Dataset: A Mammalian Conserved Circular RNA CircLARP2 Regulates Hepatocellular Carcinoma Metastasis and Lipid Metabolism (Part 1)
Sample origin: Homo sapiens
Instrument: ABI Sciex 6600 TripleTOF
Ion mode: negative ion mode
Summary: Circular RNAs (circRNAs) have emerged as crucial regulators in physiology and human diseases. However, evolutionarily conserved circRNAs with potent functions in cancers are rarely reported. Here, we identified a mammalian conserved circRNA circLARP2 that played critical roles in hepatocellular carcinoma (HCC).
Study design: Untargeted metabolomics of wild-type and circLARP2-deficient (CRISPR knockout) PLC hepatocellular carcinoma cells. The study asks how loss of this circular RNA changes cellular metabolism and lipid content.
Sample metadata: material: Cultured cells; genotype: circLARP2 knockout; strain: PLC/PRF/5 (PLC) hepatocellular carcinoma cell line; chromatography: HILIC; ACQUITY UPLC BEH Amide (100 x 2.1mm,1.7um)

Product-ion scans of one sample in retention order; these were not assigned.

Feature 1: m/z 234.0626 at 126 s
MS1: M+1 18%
m/z;intensity
173.0433;500
164.0345;500
162.0376;500
121.0469;500
121.0299;500
108.0189;500
42.0001;999

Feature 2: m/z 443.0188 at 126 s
m/z;intensity
443.0196;118
397.0213;999
383.2833;118
365.2804;236
353.2717;118
351.2568;118
321.2969;118
321.2818;236
316.0545;118
307.2806;118
289.0968;118
192.0579;236
192.0462;471
171.0638;236
121.0268;118
74.0091;354

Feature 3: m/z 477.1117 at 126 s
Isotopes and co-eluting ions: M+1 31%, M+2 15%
m/z;intensity
397.0298;94
397.0074;24
355.0699;24
289.1016;24
289.0896;24
193.0465;24
192.0482;999
171.0657;24
169.0975;24
121.0252;24
74.0055;71

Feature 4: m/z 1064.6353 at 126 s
m/z;intensity
1064.6270;999
716.5182;250
333.0873;500
289.0896;250
281.2428;500
192.0501;999
171.0638;250

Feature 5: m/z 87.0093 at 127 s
m/z;intensity
41.0061;999

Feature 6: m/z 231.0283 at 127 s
m/z;intensity
160.0190;500
121.0282;999
87.0111;500
61.9845;500

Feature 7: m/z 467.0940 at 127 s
m/z;intensity
385.2442;500
351.2645;999
288.1369;500
192.0578;500
152.9881;500
100.9320;500
74.0042;500

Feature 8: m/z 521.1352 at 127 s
m/z;intensity
351.2539;500
289.1085;999
281.0447;500
192.0422;999
74.0055;500

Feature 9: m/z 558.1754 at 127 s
m/z;intensity
506.3142;250
287.1360;999
281.2379;250
192.0481;500
149.0631;250
114.0369;250

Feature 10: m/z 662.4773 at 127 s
m/z;intensity
662.4675;799
643.4845;200
643.4346;200
643.4132;200
355.0616;200
287.1360;200
227.1960;999
152.9985;200

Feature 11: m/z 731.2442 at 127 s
m/z;intensity
717.5223;100
716.5140;999
480.3008;27
480.2731;27
375.0312;36
365.1137;86
287.1408;133
282.2545;36
281.2450;141
267.2242;36
255.2360;134
253.2129;383
227.2024;36

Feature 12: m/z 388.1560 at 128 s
m/z;intensity
308.2714;666
282.0515;333
256.1077;666
211.1232;333
181.0202;333
169.0938;333
158.0804;333
157.0732;333
121.0329;999
61.9900;666
59.0152;333

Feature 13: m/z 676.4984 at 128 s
m/z;intensity
676.5012;999
312.0725;200
289.0990;200
253.2173;200
241.2150;599
227.2130;200
227.1960;400
168.0466;200

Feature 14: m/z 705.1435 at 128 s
m/z;intensity
687.4545;500
676.5048;500
676.4792;500
673.4785;500
452.2590;250
289.1013;749
287.1432;250
255.2247;500
254.2312;250
254.2133;500
241.2259;250
227.1982;500
192.0520;999
152.9968;250
146.9656;250
78.9620;250

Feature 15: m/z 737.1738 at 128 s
m/z;intensity
737.1785;227
722.1859;227
721.1818;934
687.5355;999
687.5098;302
663.4589;378
662.4748;227
387.0970;302
355.0749;151
333.0819;151
303.2468;151
303.2321;151
301.2193;151
289.0966;227
287.1384;302
228.1989;151
227.2024;151
192.0461;302

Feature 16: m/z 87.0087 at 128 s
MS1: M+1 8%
m/z;intensity
41.0070;999

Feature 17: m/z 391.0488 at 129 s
m/z;intensity
271.0649;52
255.2250;52
250.0014;52
241.0734;52
241.0582;52
193.0563;103
192.0463;999
171.0620;103
74.0067;833
71.9911;52

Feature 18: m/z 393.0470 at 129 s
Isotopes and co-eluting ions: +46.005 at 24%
m/z;intensity
391.2776;98
391.0025;98
194.0494;98
192.0463;999
171.0583;98
135.0270;98
76.0012;98
74.0055;390
59.0142;195

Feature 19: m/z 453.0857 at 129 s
m/z;intensity
409.2769;53
409.2655;212
371.2316;53
303.0734;53
289.1017;106
277.0290;106
255.1127;53
192.0444;999
171.0675;53
171.0528;53
169.0921;53
96.9586;53
74.0019;53
61.9901;53

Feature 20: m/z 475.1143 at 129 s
m/z;intensity
370.1008;114
369.1229;114
287.1435;999
282.2618;114
281.0544;114
255.1060;114
250.0569;114
192.0502;227
174.0504;114
169.0939;227
158.0222;114
114.0355;114

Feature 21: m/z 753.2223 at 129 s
m/z;intensity
753.2241;999
689.5494;214
689.4682;214
689.2542;143
689.1952;214
689.1546;286
548.1367;286
548.1104;143
546.1483;143
546.1219;214
387.0974;214
387.0780;214
365.1248;143
355.0699;143
287.1316;143
254.2136;143
192.0405;143
61.9868;71

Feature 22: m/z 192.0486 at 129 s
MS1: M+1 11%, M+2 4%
m/z;intensity
134.0215;32
117.0380;39
74.0092;999
71.9935;348

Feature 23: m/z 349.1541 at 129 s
m/z;intensity
265.1405;333
185.0447;333
134.0556;333
121.0315;333
117.0319;333
74.0067;999
74.0031;666
71.9899;666
61.9912;333
61.9835;333
41.9992;333

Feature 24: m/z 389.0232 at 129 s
m/z;intensity
292.0862;333
250.1169;666
182.0673;333
121.0330;333
116.9088;333
106.0448;333
79.9579;666
61.9857;333
59.0131;999

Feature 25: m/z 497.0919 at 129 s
m/z;intensity
415.0994;135
355.0673;135
333.0823;135
289.1017;269
287.1363;135
281.0568;135
255.1217;135
192.0502;999
174.0522;135
171.9840;269
122.9746;135
61.9912;269
59.0164;135

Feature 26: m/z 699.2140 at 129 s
m/z;intensity
435.2520;201
365.1167;626
289.1017;201
287.1411;645
281.2617;201
281.2476;502
255.1083;100
254.2270;201
253.2176;100
250.0458;100
193.0426;100
192.0522;999
192.0327;201
174.0485;100
171.0528;100
169.0958;100
114.0400;100
74.0067;100

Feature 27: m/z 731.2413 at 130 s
m/z;intensity
699.4846;199
375.0315;149
375.0206;99
365.1140;679
287.1435;999
282.2547;199
281.2476;149
268.2314;99
267.2267;149
256.2384;99
255.2317;199
255.1127;149
253.2176;99
250.0480;199
192.0482;99
174.0596;99
158.0275;99
149.0598;99

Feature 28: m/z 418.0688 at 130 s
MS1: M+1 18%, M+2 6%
m/z;intensity
409.2742;22
289.1113;22
289.0970;34
277.0267;45
255.1106;22
192.0522;999
180.0689;22
171.0566;56
158.0594;22
74.0068;463
71.9923;22
61.9879;139

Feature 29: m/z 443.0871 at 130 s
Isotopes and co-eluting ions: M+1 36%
m/z;intensity
398.0414;34
397.0272;274
351.2570;34
316.0522;34
302.0323;34
300.0624;34
289.1137;34
289.1017;102
277.0220;102
255.2385;34
255.1039;34
193.0564;34
192.0483;999
171.0676;34
171.0584;102
87.0060;68
79.9541;34
74.0056;136

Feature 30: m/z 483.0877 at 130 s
m/z;intensity
423.0530;135
397.0132;271
287.1340;135
192.0483;999
116.9286;135
94.9833;135
78.9622;135
74.0056;135
